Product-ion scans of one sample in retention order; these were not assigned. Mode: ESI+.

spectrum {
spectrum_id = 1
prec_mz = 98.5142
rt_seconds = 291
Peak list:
74.999 (32);
80.997 (109);
84.002 (73);
85.007 (85);
87.001 (69);
88.958 (67);
89.951 (107);
90.949 (119);
93.008 (71);
95.001 (93);
95.016 (180);
96.011 (1000)
}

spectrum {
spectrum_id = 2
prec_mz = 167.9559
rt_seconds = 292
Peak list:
84.963 (1000);
85.964 (125);
90.910 (114);
99.049 (182);
102.974 (232);
107.931 (103);
116.954 (129);
116.971 (141);
120.980 (205);
137.956 (186);
138.995 (236);
142.978 (53);
143.995 (53);
149.958 (87);
150.049 (49);
152.059 (103);
159.071 (110)
}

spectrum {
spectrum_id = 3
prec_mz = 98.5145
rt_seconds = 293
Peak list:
82.947 (64);
82.998 (127);
85.002 (34);
86.008 (198);
87.008 (512);
87.053 (125);
87.121 (66);
88.932 (59);
88.956 (154);
89.953 (51);
89.964 (86);
90.950 (574);
93.010 (59);
95.013 (64);
96.012 (1000)
}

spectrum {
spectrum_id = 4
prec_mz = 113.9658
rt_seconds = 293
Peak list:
88.957 (31);
89.951 (13);
90.950 (1000);
91.952 (31);
100.944 (72);
108.960 (561);
113.967 (39)
}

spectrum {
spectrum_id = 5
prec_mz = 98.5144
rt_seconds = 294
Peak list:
85.024 (76);
86.009 (72);
87.005 (419);
88.014 (92);
90.949 (445);
91.946 (69);
95.017 (85);
96.012 (1000);
96.075 (19)
}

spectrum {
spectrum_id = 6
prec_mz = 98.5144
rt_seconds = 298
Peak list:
74.957 (63);
84.006 (78);
87.006 (484);
88.007 (58);
88.954 (188);
90.950 (214);
93.009 (73);
95.015 (97);
96.012 (1000)
}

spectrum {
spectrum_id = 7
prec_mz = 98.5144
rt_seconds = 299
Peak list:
80.974 (97);
84.996 (61);
85.067 (59);
86.010 (233);
87.004 (289);
88.955 (113);
90.950 (675);
93.921 (54);
94.013 (146);
95.968 (100);
96.012 (1000)
}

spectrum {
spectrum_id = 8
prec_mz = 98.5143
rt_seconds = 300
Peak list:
86.009 (112);
87.005 (338);
88.954 (224);
89.941 (52);
89.953 (46);
89.993 (83);
90.949 (616);
93.015 (77);
95.014 (127);
96.011 (1000)
}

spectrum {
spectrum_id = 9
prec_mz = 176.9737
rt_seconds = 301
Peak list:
79.023 (93);
86.007 (155);
90.950 (111);
91.056 (1000);
93.013 (111);
94.041 (96);
95.011 (613);
100.917 (77);
104.017 (118);
107.955 (74);
111.915 (111);
112.914 (65);
114.979 (133);
117.068 (71);
119.049 (211);
125.967 (93);
130.072 (124);
130.949 (164);
135.947 (180);
136.106 (102);
136.929 (53);
138.028 (71);
142.068 (118);
146.961 (71);
148.935 (124);
148.981 (167);
150.033 (105);
152.950 (90);
153.936 (192);
157.081 (68);
162.995 (102);
171.002 (192);
172.963 (155);
172.987 (46)
}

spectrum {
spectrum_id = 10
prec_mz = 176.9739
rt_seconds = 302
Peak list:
77.000 (44);
79.022 (89);
89.965 (192);
90.949 (174);
91.058 (330);
92.901 (150);
94.906 (65);
95.010 (1000);
95.064 (91);
95.127 (53);
107.959 (97);
113.965 (97);
116.973 (83);
117.002 (112);
119.050 (487);
119.952 (124);
124.007 (133);
125.961 (130);
128.922 (106);
128.949 (89);
131.004 (89);
132.988 (56);
136.994 (71);
143.993 (59);
150.070 (74);
150.976 (59);
152.979 (83);
161.098 (109);
169.038 (71);
170.957 (97);
170.999 (59)
}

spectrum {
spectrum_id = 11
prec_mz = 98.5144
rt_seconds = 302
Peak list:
84.005 (154);
87.007 (389);
88.956 (137);
90.950 (497);
95.017 (93);
96.011 (1000)
}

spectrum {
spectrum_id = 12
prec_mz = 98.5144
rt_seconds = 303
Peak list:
78.001 (76);
85.004 (53);
86.008 (186);
87.006 (471);
88.956 (92);
90.949 (432);
93.010 (107);
95.977 (64);
96.011 (1000)
}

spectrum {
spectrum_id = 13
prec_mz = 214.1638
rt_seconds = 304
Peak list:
77.010 (169);
79.023 (718);
81.004 (84);
81.048 (114);
84.964 (75);
90.906 (1000);
91.908 (143);
93.037 (104);
95.086 (81);
97.029 (94);
102.037 (136);
103.059 (182);
108.916 (653);
110.910 (156);
114.960 (91);
117.077 (101);
126.924 (234);
131.932 (867);
132.964 (146);
138.977 (117);
144.940 (127);
145.956 (78);
149.132 (81);
149.943 (932);
151.944 (185);
155.129 (114);
163.030 (91);
167.931 (88);
167.954 (195);
169.956 (201);
172.958 (88);
173.129 (78);
184.962 (123);
201.051 (117);
202.965 (49);
204.952 (130)
}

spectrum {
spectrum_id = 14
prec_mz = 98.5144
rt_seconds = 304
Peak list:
76.001 (104);
77.005 (76);
78.001 (124);
86.010 (190);
87.007 (1000);
87.119 (76);
89.952 (88);
90.950 (210);
92.945 (29);
93.009 (43);
94.007 (47);
96.011 (923)
}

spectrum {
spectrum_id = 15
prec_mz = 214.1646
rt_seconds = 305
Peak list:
75.030 (109);
79.022 (181);
80.024 (103);
83.087 (95);
84.963 (149);
89.898 (117);
90.905 (1000);
92.905 (289);
95.085 (89);
102.040 (235);
108.918 (378);
110.912 (160);
117.074 (201);
125.066 (149);
126.888 (126);
131.932 (713);
132.918 (86);
134.978 (112);
135.051 (129);
141.050 (92);
144.936 (353);
149.942 (862);
150.937 (115);
151.935 (269);
155.008 (126);
155.127 (209);
156.123 (86);
167.955 (209);
169.951 (117);
173.147 (86);
178.999 (100);
182.959 (140);
184.954 (115);
186.045 (86);
195.137 (172);
196.014 (95)
}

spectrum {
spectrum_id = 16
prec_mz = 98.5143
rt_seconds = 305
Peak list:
86.009 (130);
87.007 (665);
87.109 (84);
88.955 (125);
90.949 (628);
93.013 (55);
94.011 (48);
94.962 (38);
95.012 (82);
96.013 (1000);
96.089 (59);
97.010 (62)
}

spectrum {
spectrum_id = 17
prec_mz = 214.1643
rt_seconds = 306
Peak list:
77.007 (126);
79.022 (644);
84.961 (94);
85.967 (41);
90.907 (1000);
92.902 (39);
95.015 (62);
97.023 (66);
102.038 (50);
103.058 (84);
108.916 (137);
113.029 (123);
115.059 (36);
116.973 (55);
117.076 (107);
118.077 (57);
118.911 (60);
121.097 (41);
126.926 (169);
128.924 (105);
129.047 (71);
131.092 (41);
131.932 (221);
145.014 (52);
148.947 (30);
149.944 (302);
150.946 (69);
151.945 (68);
157.003 (59);
167.957 (196);
172.960 (60);
179.008 (43);
194.128 (73);
202.897 (32);
202.956 (53)
}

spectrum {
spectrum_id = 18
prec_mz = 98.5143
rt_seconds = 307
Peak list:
78.001 (85);
85.005 (98);
87.007 (1000);
88.956 (87);
90.949 (602);
93.012 (135);
94.009 (89);
95.011 (95);
96.011 (905)
}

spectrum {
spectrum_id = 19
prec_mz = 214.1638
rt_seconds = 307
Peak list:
79.024 (1000);
81.001 (125);
84.964 (395);
89.044 (83);
90.905 (781);
91.059 (97);
91.905 (192);
92.903 (270);
95.016 (81);
102.972 (103);
107.058 (128);
108.916 (286);
113.020 (111);
117.077 (131);
118.915 (103);
123.947 (72);
126.908 (133);
126.928 (256);
127.093 (111);
130.936 (97);
131.845 (153);
131.933 (128);
135.087 (94);
138.961 (122);
144.936 (189);
149.942 (331);
151.938 (206);
165.983 (114);
167.951 (325);
168.948 (78);
172.965 (78);
173.141 (78);
185.107 (103);
186.946 (89);
191.143 (92);
211.943 (75)
}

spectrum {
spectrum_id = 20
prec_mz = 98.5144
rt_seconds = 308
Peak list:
74.934 (63);
75.002 (145);
84.005 (87);
85.008 (140);
87.007 (758);
90.950 (592);
94.014 (84);
95.012 (84);
96.012 (1000)
}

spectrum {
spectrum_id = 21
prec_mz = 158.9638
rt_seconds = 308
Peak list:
74.958 (80);
81.019 (144);
86.941 (86);
88.952 (50);
88.968 (75);
90.950 (1000);
94.943 (91);
96.973 (86);
97.968 (141);
102.020 (30);
106.981 (99);
107.949 (146);
108.960 (406);
113.965 (381);
114.973 (64);
125.961 (442);
126.979 (157);
129.980 (64);
131.979 (110);
135.982 (72);
140.955 (124);
141.957 (50);
143.014 (91);
146.961 (47)
}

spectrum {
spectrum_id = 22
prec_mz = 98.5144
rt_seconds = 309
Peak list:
86.007 (257);
86.944 (88);
87.007 (1000);
87.079 (106);
87.964 (42);
88.951 (103);
90.949 (700);
91.957 (127);
95.013 (37);
95.130 (45);
96.012 (918);
97.013 (85)
}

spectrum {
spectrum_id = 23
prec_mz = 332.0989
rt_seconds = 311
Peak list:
105.045 (69);
111.987 (64);
114.930 (141);
115.929 (71);
116.949 (64);
133.944 (95);
133.969 (99);
148.942 (97);
148.954 (93);
160.948 (99);
166.921 (86);
166.947 (392);
167.954 (95);
168.967 (201);
172.891 (88);
176.945 (111);
178.945 (192);
184.959 (1000);
185.959 (124);
186.957 (71);
194.942 (168);
196.958 (199);
197.058 (71);
202.968 (945);
203.938 (102);
203.970 (181);
204.952 (113);
205.128 (71);
205.972 (73);
212.953 (805);
213.952 (106);
217.964 (64);
225.183 (69);
226.889 (155);
227.203 (162);
307.084 (100)
}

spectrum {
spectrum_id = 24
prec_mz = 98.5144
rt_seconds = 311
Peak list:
75.092 (49);
84.005 (49);
86.007 (56);
87.005 (426);
88.955 (25);
90.950 (366);
91.940 (40);
92.952 (45);
96.011 (1000);
96.056 (27)
}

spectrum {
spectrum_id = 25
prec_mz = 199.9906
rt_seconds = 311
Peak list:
76.930 (97);
87.033 (80);
89.941 (123);
90.951 (1000);
92.900 (100);
97.007 (83);
105.033 (83);
106.975 (83);
108.960 (77);
114.973 (332);
115.979 (132);
116.976 (97);
119.954 (100);
125.962 (261);
126.974 (34);
128.953 (244);
130.070 (120);
131.931 (115);
131.976 (169);
132.988 (106);
133.967 (103);
135.950 (106);
145.095 (138);
146.965 (378);
148.988 (132);
149.986 (66);
150.976 (92);
153.958 (83);
154.009 (109);
157.973 (103);
158.962 (272);
167.994 (69);
171.960 (66);
175.932 (83);
176.977 (123);
179.004 (106)
}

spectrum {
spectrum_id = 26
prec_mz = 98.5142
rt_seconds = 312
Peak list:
86.008 (70);
86.089 (76);
87.006 (401);
88.954 (40);
90.948 (97);
95.014 (366);
96.012 (1000)
}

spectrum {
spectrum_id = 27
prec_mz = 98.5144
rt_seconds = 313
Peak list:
86.008 (91);
87.006 (762);
88.954 (135);
89.952 (62);
90.950 (286);
91.949 (65);
93.011 (53);
95.015 (207);
95.041 (43);
96.011 (1000);
96.087 (58)
}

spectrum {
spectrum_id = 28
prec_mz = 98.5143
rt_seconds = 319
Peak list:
75.003 (112);
78.009 (79);
87.006 (955);
88.955 (103);
90.949 (1000);
96.012 (916)
}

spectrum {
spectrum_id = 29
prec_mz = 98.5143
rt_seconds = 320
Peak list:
86.009 (152);
87.005 (828);
88.955 (55);
89.952 (78);
90.949 (367);
91.066 (33);
91.110 (45);
91.948 (49);
95.017 (111);
96.012 (1000)
}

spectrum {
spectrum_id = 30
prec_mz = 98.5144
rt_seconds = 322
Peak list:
86.009 (75);
87.006 (893);
87.087 (75);
88.009 (98);
88.953 (51);
89.953 (53);
90.951 (594);
93.005 (61);
93.996 (32);
95.011 (132);
96.012 (1000)
}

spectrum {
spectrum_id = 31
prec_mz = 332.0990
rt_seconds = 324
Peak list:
80.025 (59);
88.971 (54);
98.964 (63);
114.932 (77);
120.998 (66);
148.940 (68);
152.934 (58);
153.048 (58);
154.946 (70);
158.939 (148);
166.947 (573);
167.956 (66);
168.933 (110);
168.967 (87);
181.936 (56);
184.956 (868);
185.955 (85);
186.974 (113);
190.875 (154);
194.942 (96);
196.900 (58);
196.957 (132);
198.900 (94);
198.938 (96);
202.969 (1000);
203.908 (62);
203.966 (56);
204.944 (85);
209.993 (55);
212.951 (459);
219.990 (56);
227.899 (56);
234.016 (62);
235.973 (62);
255.085 (70);
309.091 (61)
}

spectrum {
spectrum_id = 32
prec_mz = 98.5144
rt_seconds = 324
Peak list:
74.940 (40);
76.001 (43);
86.009 (143);
87.006 (477);
87.096 (98);
89.951 (56);
90.949 (567);
91.950 (63);
95.015 (80);
96.011 (1000)
}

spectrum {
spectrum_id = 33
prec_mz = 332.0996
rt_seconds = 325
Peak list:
90.948 (58);
114.931 (101);
120.906 (65);
132.942 (159);
146.918 (67);
148.937 (84);
158.933 (100);
166.947 (839);
167.947 (67);
168.963 (136);
176.940 (109);
178.946 (166);
180.891 (74);
184.958 (1000);
186.938 (185);
194.942 (250);
196.959 (333);
198.899 (59);
202.968 (980);
204.949 (68);
212.949 (161);
215.905 (97);
226.894 (137);
227.209 (75);
230.146 (65);
235.963 (90);
238.999 (64);
239.128 (78);
244.950 (65);
247.919 (68);
253.889 (69);
258.954 (59);
292.070 (61);
298.069 (59);
309.078 (94);
311.082 (62)
}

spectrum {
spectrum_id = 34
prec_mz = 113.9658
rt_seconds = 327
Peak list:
83.062 (11);
88.953 (12);
90.950 (1000);
91.952 (15);
100.945 (117);
101.007 (11);
101.948 (14);
108.960 (541);
113.965 (32)
}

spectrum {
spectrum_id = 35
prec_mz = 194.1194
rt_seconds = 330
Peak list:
75.028 (163);
77.044 (116);
90.952 (155);
107.050 (302);
107.964 (225);
126.974 (337);
135.045 (1000);
144.960 (112);
150.967 (81);
154.995 (47);
169.972 (260);
171.961 (140);
194.117 (446)
}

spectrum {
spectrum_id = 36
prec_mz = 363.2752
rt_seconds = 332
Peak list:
84.959 (195);
96.961 (145);
121.011 (118);
136.979 (136);
137.015 (222);
138.992 (145);
143.130 (240);
150.953 (118);
151.997 (167);
153.004 (403);
155.024 (1000);
157.000 (335);
166.944 (140);
171.015 (855);
173.017 (231);
174.996 (199);
184.916 (118);
191.058 (118);
197.055 (186);
198.855 (149);
205.014 (118);
212.923 (118);
215.906 (145);
216.863 (122);
226.874 (122);
226.948 (118);
227.059 (181);
251.156 (222);
270.879 (149);
281.017 (149);
294.846 (122);
298.825 (149);
315.933 (199);
318.915 (145);
338.870 (177);
346.966 (195)
}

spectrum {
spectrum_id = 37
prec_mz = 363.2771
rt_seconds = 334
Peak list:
90.947 (172);
111.052 (112);
121.022 (271);
137.018 (116);
137.040 (149);
138.992 (112);
139.021 (106);
139.909 (112);
148.068 (116);
153.004 (99);
153.967 (106);
155.023 (277);
156.997 (224);
158.004 (142);
169.988 (92);
171.017 (1000);
172.993 (182);
173.026 (119);
186.929 (96);
187.028 (132);
197.893 (99);
202.921 (178);
203.919 (106);
205.949 (165);
224.907 (116);
240.927 (109);
254.088 (116);
262.961 (106);
282.877 (96);
283.265 (112);
287.224 (142);
292.073 (125);
314.803 (112);
318.198 (106);
320.050 (185);
361.317 (145)
}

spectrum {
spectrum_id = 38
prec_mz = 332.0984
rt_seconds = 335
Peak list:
79.026 (53);
84.962 (125);
88.973 (49);
95.088 (51);
148.955 (49);
150.952 (56);
150.982 (49);
157.094 (56);
158.933 (55);
166.950 (780);
167.952 (89);
168.930 (52);
168.961 (99);
178.948 (73);
184.959 (828);
185.966 (156);
186.936 (117);
194.940 (290);
195.945 (51);
196.956 (89);
198.902 (63);
201.928 (64);
202.969 (1000);
203.971 (193);
212.951 (533);
213.097 (57);
213.960 (75);
214.947 (92);
217.956 (111);
219.989 (53);
226.895 (141);
235.972 (68);
254.885 (65);
262.041 (52);
263.080 (57);
283.885 (77)
}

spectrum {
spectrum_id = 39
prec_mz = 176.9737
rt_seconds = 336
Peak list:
77.000 (266);
79.025 (128);
86.008 (527);
86.072 (172);
90.951 (214);
91.057 (1000);
92.899 (210);
94.903 (124);
95.011 (645);
95.063 (155);
99.004 (103);
107.019 (172);
108.069 (117);
108.951 (114);
109.075 (145);
112.912 (183);
113.966 (152);
116.974 (83);
118.969 (110);
119.051 (241);
125.968 (93);
131.976 (79);
134.017 (79);
134.930 (76);
134.983 (166);
135.946 (100);
150.974 (107);
152.992 (135);
154.978 (65);
159.021 (255);
159.959 (131);
161.041 (100);
171.955 (117);
174.039 (107)
}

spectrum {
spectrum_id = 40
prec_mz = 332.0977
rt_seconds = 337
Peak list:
79.056 (70);
81.073 (74);
88.972 (74);
102.977 (82);
114.932 (137);
120.924 (67);
124.092 (78);
150.955 (127);
152.944 (70);
166.949 (305);
167.949 (149);
168.965 (76);
169.048 (67);
170.963 (88);
176.946 (213);
178.951 (123);
184.957 (1000);
186.940 (151);
187.880 (67);
188.948 (115);
194.943 (409);
195.936 (131);
196.958 (182);
201.875 (68);
202.970 (824);
203.970 (74);
204.942 (252);
207.912 (76);
212.955 (164);
214.952 (72);
225.989 (67);
226.897 (141);
227.902 (143);
235.968 (68);
252.895 (82);
309.085 (127)
}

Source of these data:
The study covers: Mus musculus, Trypanosoma cruzi
Mass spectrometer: maXis
Study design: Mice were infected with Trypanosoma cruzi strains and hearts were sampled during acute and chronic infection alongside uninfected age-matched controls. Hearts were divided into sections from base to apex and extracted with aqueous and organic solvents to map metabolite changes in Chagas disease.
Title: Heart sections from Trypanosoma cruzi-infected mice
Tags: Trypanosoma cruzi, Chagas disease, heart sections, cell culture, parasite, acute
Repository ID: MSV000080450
